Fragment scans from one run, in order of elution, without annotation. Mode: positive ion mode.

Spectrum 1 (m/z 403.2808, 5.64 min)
99.042 (0.05) 105.029 (0.02) 141.093 (0.06) 142.078 (0.04) 159.120 (0.06) 161.094 (0.04) 184.074 (0.03) 195.141 (0.07) 199.133 (0.05) 213.155 (0.04) 223.180 (0.05) 235.166 (0.06) 239.146 (0.05) 259.080 (0.04) 259.208 (0.07) 263.154 (0.03) 277.175 (0.03) 281.167 (0.03) 291.162 (0.04) 298.171 (0.03) 303.188 (0.04) 303.232 (0.02) 309.147 (0.05) 315.230 (0.03) 319.237 (0.03) 348.258 (0.03) 349.269 (0.03) 359.127 (0.02) 369.227 (0.05) 377.780 (0.03) 385.229 (0.04) 385.275 (0.05) 387.237 (0.03) 401.225 (0.10) 401.263 (0.09) 403.282 (1.00)

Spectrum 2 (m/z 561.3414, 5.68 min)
119.083 (0.11) 123.081 (0.13) 149.090 (0.13) 181.084 (0.15) 195.126 (0.14) 209.160 (0.12) 220.107 (0.13) 223.132 (0.11) 232.119 (0.11) 234.129 (0.11) 245.121 (0.15) 251.181 (0.11) 254.196 (0.11) 262.123 (0.13) 268.129 (0.12) 278.183 (0.11) 282.203 (0.17) 295.191 (0.11) 297.058 (0.12) 301.216 (0.12) 315.221 (0.12) 317.149 (0.11) 345.196 (0.32) 347.215 (0.17) 357.201 (0.16) 403.247 (0.12) 447.287 (0.11) 463.271 (0.12) 485.336 (0.18) 524.329 (0.12) 525.312 (0.17) 545.386 (0.16) 558.332 (0.14) 559.323 (0.57) 559.357 (0.52) 561.335 (1.00)

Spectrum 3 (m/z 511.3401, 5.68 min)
93.072 (0.09) 95.083 (0.13) 107.083 (0.08) 111.081 (0.08) 111.113 (0.06) 137.098 (0.13) 151.112 (0.12) 163.118 (0.07) 165.090 (0.07) 179.148 (0.06) 183.102 (0.06) 184.142 (0.07) 187.091 (0.07) 190.166 (0.06) 195.067 (0.08) 195.138 (0.08) 200.065 (0.06) 203.186 (0.08) 207.132 (0.08) 214.144 (0.08) 249.181 (0.07) 251.110 (0.08) 267.114 (0.07) 267.160 (0.09) 277.220 (0.08) 299.251 (0.07) 305.185 (0.06) 307.198 (0.11) 323.157 (0.08) 335.178 (0.08) 337.106 (0.06) 353.199 (0.06) 491.288 (0.08) 509.274 (0.24) 509.315 (0.11) 511.341 (1.00)

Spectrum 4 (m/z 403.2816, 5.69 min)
99.079 (0.04) 109.068 (0.04) 121.103 (0.04) 137.055 (0.03) 137.093 (0.03) 145.119 (0.03) 161.079 (0.02) 177.130 (0.05) 183.101 (0.02) 188.157 (0.06) 199.124 (0.03) 199.166 (0.03) 200.139 (0.04) 219.166 (0.04) 229.141 (0.03) 237.159 (0.02) 243.212 (0.03) 249.114 (0.02) 251.135 (0.02) 301.179 (0.03) 308.874 (0.02) 321.228 (0.02) 332.141 (0.03) 342.253 (0.02) 350.226 (0.02) 351.266 (0.03) 356.245 (0.04) 362.182 (0.03) 367.246 (0.02) 385.214 (0.02) 385.264 (0.10) 386.300 (0.02) 387.235 (0.03) 401.221 (0.02) 401.281 (0.15) 403.279 (1.00)

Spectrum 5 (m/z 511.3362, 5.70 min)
111.080 (0.13) 119.086 (0.19) 143.104 (0.17) 163.102 (0.14) 166.093 (0.19) 167.157 (0.17) 183.101 (0.19) 184.134 (0.13) 191.145 (0.12) 195.139 (0.14) 199.028 (0.16) 211.178 (0.20) 217.196 (0.17) 221.085 (0.16) 223.153 (0.22) 235.132 (0.13) 237.147 (0.12) 241.146 (0.17) 251.159 (0.15) 257.183 (0.15) 293.173 (0.13) 293.212 (0.33) 334.146 (0.18) 371.229 (0.19) 374.242 (0.14) 376.267 (0.21) 389.296 (0.17) 429.258 (0.12) 477.315 (0.16) 477.369 (0.18) 492.829 (0.19) 495.332 (0.34) 509.251 (0.13) 509.295 (0.14) 509.332 (0.43) 511.340 (1.00)

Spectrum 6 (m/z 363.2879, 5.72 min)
79.053 (0.61) 81.069 (0.53) 93.072 (0.35) 97.038 (0.38) 107.088 (0.51) 113.095 (0.89) 123.006 (0.39) 127.094 (0.40) 137.099 (0.38) 147.054 (0.39) 153.094 (0.53) 161.132 (0.45) 163.150 (0.38) 164.080 (0.68) 164.150 (0.43) 171.118 (0.35) 177.122 (0.59) 184.072 (0.35) 187.147 (0.65) 190.114 (0.49) 197.159 (0.43) 217.202 (0.47) 245.151 (0.48) 249.153 (0.43) 250.089 (0.41) 251.193 (0.50) 278.182 (0.36) 289.209 (0.41) 299.184 (0.37) 327.224 (0.38) 327.271 (0.77) 345.218 (0.40) 345.245 (0.50) 345.280 (0.79) 361.192 (0.60) 361.229 (1.00)

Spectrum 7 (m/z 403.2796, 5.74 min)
99.042 (0.07) 125.092 (0.08) 141.127 (0.08) 145.101 (0.09) 159.023 (0.09) 163.075 (0.05) 167.142 (0.07) 183.101 (0.08) 189.108 (0.04) 195.126 (0.08) 214.128 (0.06) 222.225 (0.07) 225.165 (0.05) 227.165 (0.06) 229.145 (0.06) 230.196 (0.04) 233.156 (0.04) 235.118 (0.05) 237.219 (0.05) 241.144 (0.05) 255.232 (0.06) 265.143 (0.05) 289.168 (0.05) 291.271 (0.04) 298.134 (0.04) 313.215 (0.08) 314.103 (0.04) 317.129 (0.04) 327.205 (0.09) 340.254 (0.10) 351.266 (0.06) 387.257 (0.06) 387.311 (0.05) 401.219 (0.15) 401.267 (0.35) 403.281 (1.00)

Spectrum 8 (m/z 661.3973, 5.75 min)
91.058 (0.35) 107.084 (0.43) 137.130 (0.44) 141.086 (0.73) 164.151 (0.37) 179.103 (0.42) 181.125 (0.41) 191.138 (0.59) 195.142 (0.48) 209.119 (0.36) 215.138 (0.50) 216.096 (0.36) 223.144 (0.50) 253.150 (0.36) 255.143 (0.72) 257.156 (0.62) 260.212 (0.37) 277.136 (0.39) 305.140 (0.40) 311.199 (0.38) 316.193 (0.38) 329.215 (0.46) 334.269 (0.38) 337.098 (0.41) 351.119 (1.00) 384.224 (0.40) 387.206 (0.38) 419.233 (0.59) 437.307 (0.48) 473.286 (0.61) 485.303 (0.54) 626.374 (0.56) 643.429 (0.49) 645.334 (0.47) 659.365 (0.90) 659.391 (0.83)

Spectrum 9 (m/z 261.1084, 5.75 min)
99.079 (0.07) 199.099 (0.06) 201.169 (0.08) 227.068 (0.08) 227.159 (0.09) 243.161 (0.05) 261.109 (1.00)

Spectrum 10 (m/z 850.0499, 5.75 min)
167.103 (0.05) 171.134 (0.06) 177.984 (0.08) 184.077 (0.08) 195.108 (0.05) 197.202 (0.07) 216.957 (0.05) 227.925 (0.06) 228.920 (0.06) 277.214 (0.09) 311.187 (0.07) 316.929 (0.05) 317.197 (0.05) 319.940 (0.06) 320.913 (0.05) 360.253 (0.05) 365.125 (0.06) 399.039 (0.06) 407.196 (0.07) 412.136 (0.05) 490.284 (0.06) 521.352 (0.06) 531.335 (0.06) 563.959 (0.08) 630.392 (0.05) 635.971 (0.06) 655.968 (0.09) 675.984 (0.16) 676.987 (0.06) 808.002 (1.00) 808.997 (0.17) 830.533 (0.05) 847.421 (0.07) 847.490 (0.10) 848.458 (0.09) 850.054 (0.43)

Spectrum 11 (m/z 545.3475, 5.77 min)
117.101 (0.13) 121.101 (0.13) 125.043 (0.13) 125.096 (0.14) 140.066 (0.12) 147.117 (0.12) 175.107 (0.11) 175.146 (0.18) 181.101 (0.13) 184.072 (0.11) 197.119 (0.12) 199.148 (0.12) 205.119 (0.13) 227.203 (0.15) 245.155 (0.12) 271.225 (0.13) 327.181 (0.13) 338.260 (0.14) 339.252 (0.12) 351.205 (0.15) 356.213 (0.12) 357.222 (0.15) 395.296 (0.13) 405.264 (0.11) 429.262 (0.12) 431.269 (0.15) 439.203 (0.11) 447.285 (0.12) 449.293 (0.21) 470.332 (0.14) 483.304 (0.13) 526.369 (0.14) 542.351 (0.18) 543.291 (0.29) 543.324 (0.37) 545.344 (1.00)

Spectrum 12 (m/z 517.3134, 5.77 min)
90.065 (0.15) 104.109 (0.14) 149.135 (0.15) 153.165 (0.22) 164.113 (0.15) 177.108 (0.14) 183.142 (0.13) 203.092 (0.16) 215.171 (0.13) 217.142 (0.13) 219.107 (0.19) 226.152 (0.18) 233.076 (0.14) 233.121 (0.25) 240.106 (0.22) 253.184 (0.15) 259.224 (0.13) 265.104 (0.14) 277.182 (0.25) 335.187 (0.13) 353.215 (0.20) 363.250 (0.13) 385.238 (0.15) 390.294 (0.18) 403.215 (0.16) 430.265 (0.13) 432.288 (0.13) 441.217 (0.14) 459.256 (0.15) 461.310 (0.16) 483.309 (0.17) 499.354 (0.16) 501.329 (0.15) 515.298 (0.86) 515.363 (0.24) 517.311 (1.00)

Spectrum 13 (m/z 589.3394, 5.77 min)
83.050 (0.19) 147.085 (0.15) 177.091 (0.15) 211.145 (0.32) 217.161 (0.18) 221.115 (0.26) 227.131 (0.29) 253.145 (0.16) 277.170 (0.17) 277.217 (0.18) 282.130 (0.24) 294.232 (0.16) 295.134 (0.16) 317.220 (0.23) 319.143 (0.21) 319.229 (0.15) 327.287 (0.16) 347.186 (0.19) 351.135 (0.19) 352.146 (0.16) 376.210 (0.18) 399.245 (0.21) 401.226 (0.85) 401.271 (0.18) 419.237 (0.19) 434.310 (0.17) 451.263 (0.15) 469.359 (0.17) 479.312 (0.18) 553.375 (0.23) 555.372 (0.21) 557.358 (0.25) 571.343 (0.23) 587.321 (0.38) 587.389 (0.66) 589.331 (1.00)

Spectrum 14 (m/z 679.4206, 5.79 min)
149.130 (0.03) 158.101 (0.02) 163.111 (0.02) 165.089 (0.02) 167.107 (0.03) 173.128 (0.02) 175.149 (0.02) 184.076 (0.03) 189.125 (0.03) 191.105 (0.04) 227.128 (0.03) 249.123 (0.02) 299.138 (0.03) 315.181 (0.03) 322.138 (0.03) 337.109 (0.04) 337.214 (0.03) 351.123 (0.06) 365.138 (0.03) 369.227 (0.02) 409.224 (0.04) 449.267 (0.02) 453.254 (0.02) 453.290 (0.03) 453.348 (0.03) 455.236 (0.03) 471.181 (0.02) 478.334 (0.03) 491.315 (0.23) 492.323 (0.03) 640.346 (0.02) 660.411 (0.02) 661.424 (0.02) 662.426 (0.02) 677.372 (0.18) 679.419 (1.00)

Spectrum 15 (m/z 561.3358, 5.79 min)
123.085 (0.08) 163.152 (0.18) 165.088 (0.08) 184.146 (0.07) 193.117 (0.09) 195.102 (0.07) 203.099 (0.07) 207.101 (0.08) 233.120 (0.10) 245.104 (0.07) 265.136 (0.09) 271.080 (0.08) 275.204 (0.09) 292.159 (0.08) 305.126 (0.09) 331.187 (0.07) 337.246 (0.09) 349.073 (0.10) 349.236 (0.12) 351.116 (0.18) 357.254 (0.07) 374.209 (0.08) 377.240 (0.08) 403.245 (0.08) 405.264 (0.08) 418.267 (0.09) 442.280 (0.11) 461.251 (0.13) 461.335 (0.07) 471.162 (0.08) 518.361 (0.07) 526.358 (0.08) 559.278 (0.10) 559.330 (0.17) 559.377 (0.14) 561.338 (1.00)

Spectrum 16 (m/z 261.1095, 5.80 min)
109.099 (0.07) 163.143 (0.08) 188.120 (0.10) 199.164 (0.09) 241.151 (0.03) 259.115 (0.07) 259.255 (0.08) 261.109 (1.00)

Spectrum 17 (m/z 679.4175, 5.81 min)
97.066 (0.02) 125.099 (0.03) 163.144 (0.02) 184.078 (0.03) 207.180 (0.02) 208.143 (0.02) 241.148 (0.02) 242.159 (0.02) 249.112 (0.02) 249.150 (0.02) 251.172 (0.02) 255.118 (0.02) 273.185 (0.02) 321.220 (0.02) 337.107 (0.03) 350.220 (0.02) 377.274 (0.02) 393.232 (0.02) 407.166 (0.02) 449.281 (0.02) 477.306 (0.05) 491.314 (0.10) 492.322 (0.05) 493.295 (0.02) 493.328 (0.03) 515.329 (0.03) 603.323 (0.02) 641.374 (0.02) 660.392 (0.02) 661.440 (0.04) 676.345 (0.02) 676.381 (0.04) 676.492 (0.02) 677.347 (0.11) 677.402 (0.11) 679.417 (1.00)

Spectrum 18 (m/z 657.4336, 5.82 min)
123.085 (0.15) 161.129 (0.18) 167.104 (0.22) 171.100 (0.15) 177.168 (0.16) 178.093 (0.15) 197.127 (0.20) 201.167 (0.18) 214.133 (0.24) 227.137 (0.14) 232.183 (0.16) 239.099 (0.16) 243.169 (0.20) 251.132 (0.20) 251.178 (0.16) 253.146 (0.15) 260.165 (0.19) 263.169 (0.14) 269.114 (0.14) 281.128 (0.14) 291.151 (0.15) 293.205 (0.16) 312.209 (0.16) 313.275 (0.16) 329.189 (0.17) 333.170 (0.16) 351.225 (0.16) 401.228 (0.25) 441.253 (0.25) 450.301 (0.17) 466.323 (0.15) 601.380 (0.24) 638.351 (0.22) 641.409 (0.19) 655.423 (0.41) 657.429 (1.00)

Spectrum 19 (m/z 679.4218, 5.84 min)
93.067 (0.17) 159.116 (0.22) 165.129 (0.18) 166.064 (0.18) 173.130 (0.21) 175.112 (0.33) 184.076 (0.37) 187.114 (0.26) 191.103 (0.24) 207.079 (0.24) 212.153 (0.22) 233.104 (0.27) 243.175 (0.18) 269.121 (0.19) 293.174 (0.22) 322.190 (0.22) 337.110 (0.25) 391.196 (0.18) 405.244 (0.16) 427.308 (0.17) 467.319 (0.20) 470.329 (0.18) 471.364 (0.22) 472.308 (0.22) 480.260 (0.17) 488.272 (0.18) 509.247 (0.16) 607.256 (0.17) 625.420 (0.23) 659.391 (0.26) 661.425 (0.23) 676.327 (0.18) 676.376 (0.23) 676.408 (0.27) 677.391 (0.38) 679.414 (1.00)

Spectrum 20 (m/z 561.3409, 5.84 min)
121.025 (0.12) 163.109 (0.12) 164.113 (0.12) 171.104 (0.11) 183.100 (0.13) 187.148 (0.11) 189.057 (0.13) 191.142 (0.13) 195.140 (0.11) 197.123 (0.12) 210.157 (0.16) 237.147 (0.10) 249.150 (0.11) 265.119 (0.12) 265.146 (0.11) 275.194 (0.11) 277.175 (0.14) 279.155 (0.11) 293.181 (0.11) 303.205 (0.14) 307.084 (0.12) 341.211 (0.11) 345.195 (0.22) 373.189 (0.13) 373.230 (0.13) 379.192 (0.11) 419.246 (0.27) 421.288 (0.13) 506.301 (0.11) 524.362 (0.15) 526.340 (0.11) 544.322 (0.11) 544.380 (0.12) 546.391 (0.11) 559.337 (0.36) 561.337 (1.00)

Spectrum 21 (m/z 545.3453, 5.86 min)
109.101 (0.10) 135.035 (0.12) 157.098 (0.11) 165.118 (0.13) 171.096 (0.14) 176.087 (0.11) 191.177 (0.11) 193.045 (0.11) 193.123 (0.15) 203.106 (0.13) 217.137 (0.13) 221.117 (0.10) 227.132 (0.12) 237.163 (0.16) 246.056 (0.15) 247.127 (0.11) 251.080 (0.21) 255.224 (0.10) 279.169 (0.14) 279.234 (0.12) 307.204 (0.12) 317.210 (0.11) 319.191 (0.14) 329.240 (0.10) 335.182 (0.11) 351.228 (0.13) 390.207 (0.11) 429.273 (0.14) 452.236 (0.11) 497.249 (0.11) 525.350 (0.12) 530.353 (0.15) 542.357 (0.19) 543.281 (0.30) 543.329 (0.71) 545.346 (1.00)

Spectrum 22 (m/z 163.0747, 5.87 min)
105.033 (0.44) 106.038 (0.21) 145.058 (0.15) 163.077 (1.00)

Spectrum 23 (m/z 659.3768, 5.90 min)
83.086 (0.28) 109.100 (0.28) 168.113 (0.26) 171.100 (0.29) 173.103 (0.24) 188.103 (0.31) 191.103 (0.30) 204.145 (0.25) 209.150 (0.26) 213.117 (0.52) 217.165 (0.33) 227.108 (0.24) 267.155 (0.43) 275.165 (0.27) 297.215 (0.26) 309.130 (0.26) 317.172 (0.26) 318.213 (0.27) 321.260 (0.34) 365.139 (0.38) 381.255 (0.25) 401.224 (0.25) 417.221 (0.36) 435.270 (0.45) 441.254 (0.25) 449.262 (0.27) 623.385 (0.27) 623.424 (0.35) 625.383 (0.26) 641.412 (0.32) 642.437 (0.26) 656.483 (0.26) 657.385 (0.36) 657.427 (0.45) 657.448 (0.46) 659.386 (1.00)

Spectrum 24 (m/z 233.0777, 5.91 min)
159.117 (0.10) 215.093 (0.09) 217.192 (0.11) 233.075 (1.00)

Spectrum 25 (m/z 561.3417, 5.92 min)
121.064 (0.13) 125.094 (0.12) 181.099 (0.13) 187.120 (0.20) 195.102 (0.23) 199.106 (0.15) 201.128 (0.24) 202.126 (0.18) 206.083 (0.12) 208.105 (0.16) 231.127 (0.17) 247.202 (0.13) 263.199 (0.12) 265.134 (0.20) 267.157 (0.14) 291.148 (0.12) 291.200 (0.13) 295.155 (0.14) 318.182 (0.15) 321.123 (0.14) 345.202 (0.26) 346.203 (0.16) 361.208 (0.13) 387.217 (0.13) 403.212 (0.14) 403.244 (0.20) 420.240 (0.14) 423.270 (0.12) 523.362 (0.16) 525.355 (0.15) 545.358 (0.16) 558.347 (0.17) 558.456 (0.16) 559.279 (0.15) 559.324 (0.73) 561.335 (1.00)

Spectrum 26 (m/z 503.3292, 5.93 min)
95.084 (0.11) 125.095 (0.14) 135.046 (0.11) 143.105 (0.17) 149.048 (0.13) 168.066 (0.10) 169.124 (0.15) 170.087 (0.10) 189.106 (0.12) 191.176 (0.09) 194.164 (0.09) 201.148 (0.10) 221.177 (0.11) 241.135 (0.14) 261.113 (0.11) 278.184 (0.09) 287.224 (0.08) 291.155 (0.12) 293.217 (0.21) 309.243 (0.08) 310.239 (0.08) 317.165 (0.09) 317.194 (0.08) 319.227 (0.14) 329.188 (0.09) 342.208 (0.10) 343.227 (0.10) 402.158 (0.09) 403.228 (0.09) 421.319 (0.08) 443.264 (0.09) 451.287 (0.10) 451.330 (0.09) 485.312 (0.09) 501.316 (0.51) 503.326 (1.00)

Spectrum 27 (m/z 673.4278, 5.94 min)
97.101 (0.47) 107.080 (0.50) 119.051 (0.30) 123.082 (0.27) 127.113 (0.29) 184.076 (0.33) 187.111 (0.35) 197.112 (0.28) 230.166 (0.37) 267.199 (0.36) 322.185 (0.30) 325.209 (0.32) 333.232 (0.37) 337.109 (0.32) 361.133 (0.29) 379.207 (0.29) 398.241 (0.35) 407.302 (0.42) 441.293 (0.28) 447.239 (0.40) 452.326 (0.27) 467.305 (0.28) 468.332 (0.29) 475.216 (0.28) 480.338 (0.32) 483.329 (0.37) 485.328 (0.75) 486.332 (0.33) 503.342 (0.40) 504.327 (0.38) 614.332 (0.28) 653.403 (0.28) 655.420 (0.37) 671.376 (0.70) 671.414 (1.00) 671.465 (0.63)

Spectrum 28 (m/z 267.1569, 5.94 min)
117.072 (0.08) 125.134 (0.07) 143.103 (0.11) 189.128 (0.08) 193.122 (0.04) 205.188 (0.06) 209.086 (0.08) 209.149 (0.08) 227.202 (0.09) 233.178 (0.11) 235.125 (0.05) 237.184 (0.07) 239.145 (0.08) 249.147 (0.17) 249.208 (0.05) 265.178 (0.10) 267.155 (1.00)

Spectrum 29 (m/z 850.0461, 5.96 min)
175.102 (0.06) 184.074 (0.19) 197.151 (0.06) 202.099 (0.06) 227.133 (0.06) 227.928 (0.08) 245.948 (0.07) 279.232 (0.11) 295.191 (0.06) 300.927 (0.07) 304.183 (0.06) 309.077 (0.07) 309.172 (0.06) 315.187 (0.07) 338.320 (0.05) 359.947 (0.09) 365.136 (0.06) 369.202 (0.11) 369.972 (0.06) 393.254 (0.06) 433.232 (0.06) 505.285 (0.07) 507.310 (0.06) 509.324 (0.09) 510.317 (0.06) 510.355 (0.08) 535.296 (0.06) 543.962 (0.08) 675.962 (0.17) 807.997 (1.00) 809.018 (0.14) 847.451 (0.10) 847.506 (0.10) 848.430 (0.06) 848.472 (0.06) 850.038 (0.34)

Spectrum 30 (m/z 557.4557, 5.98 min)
93.069 (0.12) 158.102 (0.06) 164.115 (0.07) 185.162 (0.07) 187.143 (0.10) 197.135 (0.08) 201.161 (0.07) 227.172 (0.11) 229.157 (0.08) 233.078 (0.07) 237.161 (0.07) 245.139 (0.07) 261.110 (0.08) 261.148 (0.07) 265.141 (0.08) 275.196 (0.07) 277.235 (0.07) 278.225 (0.07) 279.236 (0.07) 285.200 (0.06) 293.183 (0.07) 293.210 (0.15) 338.174 (0.10) 346.223 (0.08) 351.248 (0.10) 365.140 (0.06) 367.257 (0.08) 395.220 (0.07) 521.362 (0.07) 521.434 (0.20) 522.441 (0.09) 539.443 (0.23) 554.387 (0.08) 555.326 (0.12) 555.372 (0.09) 557.462 (1.00)

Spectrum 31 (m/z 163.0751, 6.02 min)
105.032 (0.32) 163.077 (1.00)

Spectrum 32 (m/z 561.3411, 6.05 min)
124.074 (0.13) 125.082 (0.13) 153.126 (0.11) 161.098 (0.11) 163.034 (0.12) 191.142 (0.12) 197.072 (0.11) 201.166 (0.16) 234.111 (0.14) 242.196 (0.14) 247.127 (0.13) 249.205 (0.12) 251.125 (0.16) 251.166 (0.11) 261.113 (0.11) 275.201 (0.12) 277.139 (0.12) 289.199 (0.12) 297.156 (0.12) 335.183 (0.12) 337.201 (0.14) 345.212 (0.32) 359.214 (0.18) 361.203 (0.12) 401.243 (0.16) 441.333 (0.13) 445.249 (0.19) 452.352 (0.12) 463.320 (0.13) 501.316 (0.12) 526.378 (0.15) 558.464 (0.25) 559.334 (0.29) 559.354 (0.26) 559.465 (0.12) 561.338 (1.00)

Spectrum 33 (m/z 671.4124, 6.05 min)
107.087 (0.28) 109.058 (0.28) 137.132 (0.29) 159.121 (0.28) 175.111 (0.47) 177.108 (0.36) 182.131 (0.26) 199.147 (0.26) 212.150 (0.32) 218.127 (0.27) 248.137 (0.26) 271.172 (0.44) 279.181 (0.38) 307.185 (0.30) 322.225 (0.26) 333.207 (0.30) 347.185 (0.33) 363.198 (0.28) 369.224 (0.25) 375.214 (0.52) 399.281 (0.30) 407.289 (0.25) 436.227 (0.27) 451.334 (0.26) 465.301 (0.27) 477.258 (0.25) 481.296 (0.29) 482.280 (0.26) 499.273 (0.31) 564.345 (0.27) 622.374 (0.34) 651.394 (0.39) 653.436 (0.34) 656.396 (0.28) 669.416 (0.76) 671.411 (1.00)

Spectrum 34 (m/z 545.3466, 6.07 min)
85.099 (0.09) 139.111 (0.10) 181.116 (0.12) 198.127 (0.12) 199.148 (0.09) 204.150 (0.10) 207.104 (0.18) 227.175 (0.14) 239.170 (0.13) 245.066 (0.13) 247.146 (0.10) 257.153 (0.12) 257.177 (0.09) 261.111 (0.16) 263.138 (0.12) 267.158 (0.10) 316.227 (0.10) 337.190 (0.10) 345.190 (0.09) 371.223 (0.17) 404.207 (0.10) 412.300 (0.12) 417.264 (0.10) 429.249 (0.16) 447.300 (0.10) 453.331 (0.14) 467.247 (0.10) 471.209 (0.11) 483.341 (0.12) 507.190 (0.11) 525.312 (0.15) 527.324 (0.10) 529.344 (0.17) 543.322 (0.35) 543.374 (0.33) 545.347 (1.00)

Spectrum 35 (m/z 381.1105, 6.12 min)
95.050 (0.14) 109.100 (0.22) 121.062 (0.08) 121.103 (0.13) 134.929 (0.12) 155.108 (0.09) 161.137 (0.13) 173.137 (0.09) 213.112 (0.04) 233.150 (0.07) 257.215 (0.12) 285.257 (0.03) 289.245 (0.08) 293.219 (0.04) 302.260 (0.09) 312.217 (0.07) 327.266 (0.03) 361.274 (0.10) 363.218 (0.08) 363.304 (0.11) 379.223 (0.19) 379.289 (0.14) 381.109 (1.00)

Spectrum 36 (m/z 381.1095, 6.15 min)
108.085 (0.03) 111.077 (0.10) 119.085 (0.04) 209.118 (0.16) 215.161 (0.10) 236.096 (0.18) 243.048 (0.11) 245.150 (0.13) 260.172 (0.08) 267.194 (0.04) 275.203 (0.12) 305.207 (0.10) 361.272 (0.11) 364.326 (0.13) 365.237 (0.06) 381.111 (1.00)

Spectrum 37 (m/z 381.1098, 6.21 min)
95.088 (0.16) 153.064 (0.10) 175.107 (0.19) 184.069 (0.17) 210.128 (0.16) 234.131 (0.09) 238.220 (0.13) 239.213 (0.17) 253.211 (0.12) 259.138 (0.11) 267.157 (0.10) 267.202 (0.09) 272.213 (0.18) 293.206 (0.23) 295.152 (0.09) 335.257 (0.12) 357.191 (0.14) 363.293 (0.20) 365.268 (0.20) 379.081 (0.14) 381.112 (1.00)

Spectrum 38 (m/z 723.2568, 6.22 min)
125.098 (0.10) 141.088 (0.08) 153.090 (0.08) 183.104 (0.07) 184.075 (1.00) 185.132 (0.08) 197.138 (0.08) 206.155 (0.07) 207.107 (0.08) 227.123 (0.10) 227.157 (0.08) 235.127 (0.12) 251.207 (0.08) 255.156 (0.07) 293.168 (0.07) 293.193 (0.10) 337.212 (0.09) 347.216 (0.07) 348.177 (0.10) 349.208 (0.11) 365.137 (0.20) 367.215 (0.08) 379.246 (0.14) 381.111 (0.48) 382.118 (0.08) 383.109 (0.08) 391.258 (0.08) 461.309 (0.08) 555.365 (0.08) 668.421 (0.09) 705.469 (0.08) 707.430 (0.10) 720.417 (0.12) 720.472 (0.08) 721.401 (0.23) 721.471 (0.14)

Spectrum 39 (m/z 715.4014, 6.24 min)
87.045 (0.06) 97.100 (0.08) 99.041 (0.06) 129.058 (0.07) 161.095 (0.07) 166.131 (0.09) 177.111 (0.09) 211.171 (0.08) 221.135 (0.09) 228.145 (0.06) 239.239 (0.06) 268.211 (0.05) 273.153 (0.07) 278.149 (0.07) 290.216 (0.06) 292.236 (0.06) 305.197 (0.06) 309.196 (0.05) 333.203 (0.08) 337.245 (0.08) 342.222 (0.06) 353.220 (0.06) 366.143 (0.07) 375.211 (0.05) 423.256 (0.08) 455.372 (1.00) 456.371 (0.19) 467.331 (0.06) 485.337 (0.06) 527.321 (0.05) 551.347 (0.07) 589.313 (0.06) 677.407 (0.07) 712.471 (0.06) 713.401 (0.13) 713.448 (0.25)

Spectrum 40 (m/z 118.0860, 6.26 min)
118.063 (0.14) 118.086 (1.00) 118.119 (0.03)

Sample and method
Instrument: maXis
Run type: blank
Study: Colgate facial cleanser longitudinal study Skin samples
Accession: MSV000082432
